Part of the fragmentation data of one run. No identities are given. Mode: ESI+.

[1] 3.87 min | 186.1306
75.0224,11
89.0370,3
93.0332,9
100.9919,2
103.0528,3
105.0086,4
109.0969,3
123.9451,3
127.0925,12
128.0937,3
145.1034,9
146.9659,3
162.0982,3
163.1135,100
163.1872,3
164.0673,3
164.1169,4
170.9732,2
181.1250,33
182.1308,3
186.1326,12

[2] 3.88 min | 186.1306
93.0313,5
107.0496,4
109.0996,5
122.0771,6
125.9862,3
127.0894,4
128.0972,4
130.9622,4
141.0212,4
144.0589,5
145.0810,5
145.1072,23
146.1037,3
148.9652,4
153.0879,3
163.1125,100
164.1142,5
166.9451,5
181.1261,45
182.1164,7
183.1246,5
186.1292,27

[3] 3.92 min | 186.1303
75.0234,4
76.9992,8
81.0272,3
83.0858,4
97.0999,4
99.0605,3
113.9601,3
117.0687,8
120.9773,3
127.0945,8
145.0999,16
146.0369,3
147.0809,5
162.0045,5
162.9971,5
163.0838,6
163.1137,100
164.1184,5
169.0007,4
181.1247,29
182.1296,8
186.1306,15

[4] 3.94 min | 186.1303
75.0186,12
76.0193,5
79.0072,4
93.0323,12
107.0482,5
127.0919,10
127.1114,5
132.9786,5
143.0799,5
145.1012,17
146.1078,6
146.1723,5
163.1145,100
167.0220,6
169.0800,6
176.0188,5
176.0984,6
178.0213,5
181.0955,5
181.1260,51
182.1284,5
186.1304,16

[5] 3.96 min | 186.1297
77.0003,5
121.0638,3
122.0831,4
125.0623,4
126.0587,4
127.0522,6
127.0929,15
135.9381,2
141.0723,5
143.0525,4
143.0951,5
145.1027,24
163.1129,100
163.7942,3
164.9427,4
181.0245,4
181.1250,32
181.9478,3
186.1275,11

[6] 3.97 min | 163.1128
75.0224,32
95.0031,18
119.0779,48
127.0928,42
137.0557,79
149.0689,100
153.0652,56
160.0729,100
163.1109,55

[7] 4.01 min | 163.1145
97.9968,69
109.1007,34
127.0900,66
149.0649,100
163.1155,78

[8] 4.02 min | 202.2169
105.0314,10
106.9697,8
116.0001,9
147.1130,10
153.9686,8
155.0725,9
156.9783,4
158.0066,5
158.0553,13
159.9474,6
160.0810,12
185.1561,8
191.1132,7
196.8952,11
199.0949,8
202.2191,100

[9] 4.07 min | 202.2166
95.0129,5
95.0807,5
140.0557,6
169.0368,8
179.0575,5
181.0568,7
185.1553,5
202.2185,100

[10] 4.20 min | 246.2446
106.0845,9
163.1425,7
173.0810,7
181.1551,5
182.9584,9
203.0260,5
205.1417,4
214.0333,7
221.1516,9
226.1790,8
227.1774,7
228.2245,5
243.0211,6
246.2464,100

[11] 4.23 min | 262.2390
122.0833,7
138.9919,8
151.0621,11
169.9820,12
186.9862,7
201.0061,5
214.2151,8
215.2201,9
229.0917,8
239.0346,13
240.0918,11
246.0781,7
255.0658,8
262.2384,100

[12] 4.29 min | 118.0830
107.5158,6
118.0848,100

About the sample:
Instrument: maXis 4G
Run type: blank
Study: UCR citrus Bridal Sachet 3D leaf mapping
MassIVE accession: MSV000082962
